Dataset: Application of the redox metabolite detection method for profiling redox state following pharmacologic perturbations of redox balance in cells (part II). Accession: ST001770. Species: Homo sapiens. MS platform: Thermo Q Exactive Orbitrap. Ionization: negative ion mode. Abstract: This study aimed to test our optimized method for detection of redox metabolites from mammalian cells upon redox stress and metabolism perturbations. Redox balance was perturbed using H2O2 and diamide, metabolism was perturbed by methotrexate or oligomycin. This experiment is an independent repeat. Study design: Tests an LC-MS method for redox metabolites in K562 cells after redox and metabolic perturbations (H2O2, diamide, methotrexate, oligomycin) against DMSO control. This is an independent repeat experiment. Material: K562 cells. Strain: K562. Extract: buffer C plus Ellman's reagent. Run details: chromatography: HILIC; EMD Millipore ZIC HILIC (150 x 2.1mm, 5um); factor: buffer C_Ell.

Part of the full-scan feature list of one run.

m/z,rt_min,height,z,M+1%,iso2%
523.099,9.06,1.3e5,1,38,-
191.039,9.06,1.3e5,-,-,-
287.017,9.06,1.2e5,-,-,-
86.033,9.06,1.1e5,-,-,-
379.017,9.06,1.1e5,-,-,-
576.031,9.06,1.1e5,-,-,-
305.065,9.06,9.2e4,-,-,-
82.770,9.06,6.8e4,-,-,-
297.153,9.06,6.8e4,-,-,-
227.065,9.06,6.7e4,-,-,-
281.015,9.06,6.4e4,-,-,-
422.004,9.06,6.2e4,-,-,-
538.084,9.06,6.2e4,-,-,-
408.060,9.06,6.1e4,-,-,-
322.114,9.06,6.1e4,-,-,-
398.059,9.06,5.7e4,-,-,-
435.079,9.08,2.0e5,1,9,-
282.029,9.08,1.1e5,-,-,-
662.606,9.08,1.1e5,-,-,-
241.012,9.08,9.7e4,-,-,-
395.065,9.08,6.0e4,-,-,-
402.166,9.08,5.8e4,-,-,-
108.013,9.10,1.0e6,-,-,-
337.089,9.10,8.5e5,1,16,-
313.114,9.10,5.3e5,-,-,-
73.570,9.10,2.9e5,-,-,-
275.089,9.10,2.8e5,-,-,-
73.568,9.10,2.0e5,-,-,-
698.083,9.10,1.7e5,1,37,-
90.971,9.10,1.6e5,-,-,-
316.017,9.10,1.6e5,-,-,-
276.064,9.10,1.5e5,-,-,-
336.105,9.10,1.5e5,-,-,-
308.036,9.10,1.4e5,-,-,-
210.034,9.10,1.4e5,-,-,-
304.071,9.10,1.2e5,-,-,-
362.078,9.10,1.2e5,-,-,-
265.000,9.10,8.2e4,-,-,-
399.043,9.10,8.2e4,-,-,-
387.079,9.10,8.1e4,-,-,-
